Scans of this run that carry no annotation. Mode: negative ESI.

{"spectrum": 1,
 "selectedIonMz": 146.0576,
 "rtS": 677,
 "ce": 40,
 "peak_list": [[63.008, 239], [69.380, 239], [69.838, 246], [89.646, 254], [104.055, 1000], [130.034, 573]]}

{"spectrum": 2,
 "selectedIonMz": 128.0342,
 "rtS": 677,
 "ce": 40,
 "peak_list": [[82.913, 298], [100.564, 375], [112.520, 336], [128.034, 1000]]}

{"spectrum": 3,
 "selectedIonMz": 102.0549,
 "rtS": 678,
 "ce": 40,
 "peak_list": [[50.201, 802], [57.567, 843], [62.678, 913], [63.728, 925], [69.264, 829], [69.418, 787], [70.527, 744], [102.054, 1000]]}

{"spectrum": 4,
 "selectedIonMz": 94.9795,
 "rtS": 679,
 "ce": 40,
 "peak_list": [[78.958, 1000]]}

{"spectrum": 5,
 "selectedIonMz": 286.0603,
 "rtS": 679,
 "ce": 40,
 "peak_list": [[59.846, 545], [90.389, 551], [100.552, 477], [115.436, 568], [157.131, 763], [165.599, 528], [224.987, 1000], [279.323, 588]]}

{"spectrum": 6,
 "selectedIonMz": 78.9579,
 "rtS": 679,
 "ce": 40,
 "peak_list": [[56.567, 115], [62.786, 109], [78.958, 1000]]}

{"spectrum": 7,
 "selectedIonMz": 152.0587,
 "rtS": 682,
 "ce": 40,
 "peak_list": [[78.958, 302], [88.039, 67], [96.969, 152], [107.065, 1000], [134.048, 599], [152.059, 398]]}

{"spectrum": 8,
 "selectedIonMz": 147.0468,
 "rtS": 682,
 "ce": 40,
 "peak_list": [[103.052, 1000], [129.031, 459]]}

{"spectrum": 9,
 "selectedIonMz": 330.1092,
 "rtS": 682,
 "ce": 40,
 "peak_list": [[54.211, 145], [58.444, 126], [66.557, 136], [91.783, 141], [97.539, 131], [100.566, 161], [112.537, 147], [130.946, 135], [186.992, 151], [216.926, 1000]]}

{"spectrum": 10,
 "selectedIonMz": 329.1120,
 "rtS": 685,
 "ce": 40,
 "peak_list": [[59.067, 757], [140.093, 728], [249.079, 986], [306.877, 1000], [314.089, 843]]}

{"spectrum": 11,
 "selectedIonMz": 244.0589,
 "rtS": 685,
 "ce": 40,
 "peak_list": [[102.087, 213], [127.920, 227], [133.886, 352], [220.805, 1000]]}

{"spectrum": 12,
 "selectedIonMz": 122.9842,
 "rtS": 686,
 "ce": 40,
 "peak_list": [[56.246, 42], [73.109, 42], [78.295, 46], [78.958, 1000], [88.383, 40], [120.072, 43]]}

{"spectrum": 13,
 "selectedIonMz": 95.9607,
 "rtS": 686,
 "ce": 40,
 "peak_list": [[53.068, 45], [77.968, 135], [78.958, 1000], [95.961, 57]]}

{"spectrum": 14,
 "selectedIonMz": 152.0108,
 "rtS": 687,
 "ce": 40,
 "peak_list": [[78.958, 838], [96.968, 457], [107.065, 1000], [111.023, 88], [134.048, 491]]}

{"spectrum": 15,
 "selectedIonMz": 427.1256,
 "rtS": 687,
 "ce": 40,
 "peak_list": [[54.990, 219], [55.035, 221], [200.195, 230], [213.124, 285], [217.767, 641], [217.792, 1000], [226.265, 422]]}

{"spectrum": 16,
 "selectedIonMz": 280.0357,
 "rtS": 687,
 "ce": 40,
 "peak_list": [[56.568, 229], [56.947, 191], [104.335, 196], [217.763, 1000]]}

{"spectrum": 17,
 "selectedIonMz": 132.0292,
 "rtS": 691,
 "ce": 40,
 "peak_list": [[75.046, 132], [88.039, 1000], [95.038, 151], [115.002, 379], [132.029, 312]]}

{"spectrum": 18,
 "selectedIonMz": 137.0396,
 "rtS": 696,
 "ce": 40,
 "peak_list": [[74.023, 188], [92.046, 1000], [99.073, 54], [119.016, 214], [133.885, 56], [133.970, 49], [137.039, 317]]}

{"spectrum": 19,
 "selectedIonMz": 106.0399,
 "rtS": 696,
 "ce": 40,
 "peak_list": [[61.918, 156], [64.018, 206], [65.013, 317], [87.922, 155], [88.035, 143], [106.040, 1000]]}

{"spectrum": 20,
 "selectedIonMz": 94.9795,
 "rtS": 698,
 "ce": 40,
 "peak_list": [[76.969, 1000], [94.979, 496]]}

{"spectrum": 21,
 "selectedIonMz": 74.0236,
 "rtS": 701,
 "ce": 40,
 "peak_list": [[61.075, 492], [63.516, 527], [71.872, 594], [74.024, 1000]]}

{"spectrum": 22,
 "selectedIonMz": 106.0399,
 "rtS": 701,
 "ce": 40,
 "peak_list": [[57.563, 664], [57.611, 688], [65.013, 1000], [88.387, 916]]}

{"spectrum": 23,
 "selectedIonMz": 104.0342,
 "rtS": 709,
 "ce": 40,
 "peak_list": [[72.008, 560], [74.024, 1000], [104.034, 242]]}

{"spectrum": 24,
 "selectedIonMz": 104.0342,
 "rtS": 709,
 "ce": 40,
 "peak_list": [[57.253, 120], [58.609, 135], [73.005, 495], [75.021, 1000], [83.221, 119], [96.199, 149]]}

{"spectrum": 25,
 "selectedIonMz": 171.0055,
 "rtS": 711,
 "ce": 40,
 "peak_list": [[78.958, 1000], [96.969, 45], [171.006, 122]]}

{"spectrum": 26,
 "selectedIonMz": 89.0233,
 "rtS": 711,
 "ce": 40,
 "peak_list": [[54.415, 1000], [56.426, 785], [58.328, 939]]}

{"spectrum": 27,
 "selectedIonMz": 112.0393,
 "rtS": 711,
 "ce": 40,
 "peak_list": [[79.933, 685], [100.563, 1000]]}

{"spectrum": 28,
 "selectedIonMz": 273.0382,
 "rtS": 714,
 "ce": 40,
 "peak_list": [[55.468, 227], [133.825, 246], [220.356, 1000], [226.270, 324]]}

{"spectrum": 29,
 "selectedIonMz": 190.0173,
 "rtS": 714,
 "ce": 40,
 "peak_list": [[54.660, 316], [61.398, 390], [68.049, 355], [78.294, 379], [100.620, 303], [112.039, 1000], [127.845, 391]]}

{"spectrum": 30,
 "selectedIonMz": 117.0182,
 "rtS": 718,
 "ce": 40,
 "peak_list": [[51.309, 94], [56.568, 119], [62.674, 92], [62.677, 119], [73.028, 1000], [91.469, 108], [95.292, 96], [98.893, 111], [115.446, 115], [117.018, 163]]}

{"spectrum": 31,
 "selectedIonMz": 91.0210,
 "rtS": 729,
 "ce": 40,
 "peak_list": [[58.549, 97], [59.966, 222], [74.990, 1000], [77.175, 133]]}

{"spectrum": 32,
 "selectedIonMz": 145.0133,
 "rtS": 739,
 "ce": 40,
 "peak_list": [[52.759, 693], [56.768, 698], [76.850, 710], [91.710, 705], [95.316, 705], [133.885, 1000]]}

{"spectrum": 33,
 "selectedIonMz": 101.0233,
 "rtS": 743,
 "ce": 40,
 "peak_list": [[50.431, 803], [51.463, 862], [52.002, 1000], [58.197, 827], [58.577, 859], [62.657, 835], [77.276, 825], [83.899, 863]]}

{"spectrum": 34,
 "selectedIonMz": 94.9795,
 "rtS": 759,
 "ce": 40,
 "peak_list": [[50.846, 60], [51.766, 67], [63.630, 57], [64.293, 65], [77.633, 59], [78.958, 1000], [78.966, 172]]}

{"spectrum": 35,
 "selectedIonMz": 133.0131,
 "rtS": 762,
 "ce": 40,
 "peak_list": [[71.013, 667], [72.992, 154], [89.023, 103], [115.003, 1000], [133.013, 230]]}

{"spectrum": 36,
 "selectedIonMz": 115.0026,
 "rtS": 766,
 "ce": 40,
 "peak_list": [[51.101, 818], [65.755, 728], [80.905, 801], [87.209, 1000], [106.949, 909]]}

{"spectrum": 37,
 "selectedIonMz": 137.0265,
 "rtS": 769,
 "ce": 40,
 "peak_list": [[52.003, 416], [71.937, 315], [74.023, 765], [78.958, 432], [119.016, 1000]]}

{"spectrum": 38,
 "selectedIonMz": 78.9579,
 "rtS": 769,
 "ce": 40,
 "peak_list": [[60.875, 64], [67.822, 74], [78.958, 1000]]}

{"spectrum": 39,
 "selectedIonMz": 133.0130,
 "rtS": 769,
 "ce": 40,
 "peak_list": [[66.902, 278], [71.012, 361], [72.016, 373], [75.973, 264], [116.006, 1000]]}

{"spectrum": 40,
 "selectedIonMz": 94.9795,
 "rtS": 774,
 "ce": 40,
 "peak_list": [[76.969, 1000], [94.980, 415]]}

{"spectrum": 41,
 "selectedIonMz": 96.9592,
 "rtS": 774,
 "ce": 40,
 "peak_list": [[78.958, 1000], [96.959, 81]]}

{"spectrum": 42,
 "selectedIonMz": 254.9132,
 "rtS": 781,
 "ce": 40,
 "peak_list": [[68.868, 311], [88.389, 319], [106.201, 302], [157.132, 427], [164.892, 266], [217.740, 288], [220.936, 1000]]}

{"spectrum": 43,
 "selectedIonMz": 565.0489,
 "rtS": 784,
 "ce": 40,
 "peak_list": [[78.958, 1000], [88.063, 266], [94.132, 246], [221.077, 727], [265.748, 346], [323.027, 389], [461.767, 462], [565.050, 909]]}

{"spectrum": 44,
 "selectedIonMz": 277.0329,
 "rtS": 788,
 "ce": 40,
 "peak_list": [[57.919, 377], [59.682, 445], [68.504, 370], [83.552, 434], [94.113, 388], [115.442, 407], [129.357, 433], [187.001, 440], [223.612, 1000]]}

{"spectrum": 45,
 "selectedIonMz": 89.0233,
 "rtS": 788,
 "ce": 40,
 "peak_list": [[62.500, 1000], [69.835, 890], [71.266, 1000], [75.304, 940]]}

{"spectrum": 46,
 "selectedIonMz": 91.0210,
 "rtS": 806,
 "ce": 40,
 "peak_list": [[59.966, 193], [74.990, 1000], [75.961, 184], [91.021, 193]]}

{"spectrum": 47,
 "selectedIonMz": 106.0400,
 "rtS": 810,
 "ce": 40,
 "peak_list": [[50.889, 392], [52.991, 393], [60.506, 423], [68.198, 462], [106.040, 1000]]}

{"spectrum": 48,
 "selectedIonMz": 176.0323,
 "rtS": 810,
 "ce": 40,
 "peak_list": [[89.036, 215], [115.002, 146], [133.026, 1000]]}

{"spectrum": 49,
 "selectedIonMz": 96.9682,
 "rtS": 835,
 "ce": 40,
 "peak_list": [[78.958, 1000], [79.956, 179]]}

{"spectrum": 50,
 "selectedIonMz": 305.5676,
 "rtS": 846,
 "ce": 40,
 "peak_list": [[92.866, 841], [117.087, 974], [221.800, 847], [226.265, 1000], [268.182, 800]]}

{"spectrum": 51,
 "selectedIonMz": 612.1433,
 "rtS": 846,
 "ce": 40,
 "peak_list": [[133.887, 102], [143.046, 109], [157.127, 135], [157.142, 96], [174.055, 93], [187.005, 120], [214.789, 1000], [214.815, 549], [231.226, 104], [461.780, 114], [526.456, 105], [537.393, 117], [612.145, 409]]}

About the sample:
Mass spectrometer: Thermo Q Exactive Orbitrap
Study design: Cell culture medium (DMEM with 10% fetal bovine serum) was treated with or without hydrogen peroxide to find catabolic products of tryptophan. The metabolomes of treated and untreated medium were compared by untargeted LC-MS.
Run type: medium control
Treatment: untreated
Material: DMEM with 10% fetal bovine serum
Sample: chromatography: HILIC; SeQuant ZIC-pHILIC 5um polymer, 150x2.1mm; group: NT
Title: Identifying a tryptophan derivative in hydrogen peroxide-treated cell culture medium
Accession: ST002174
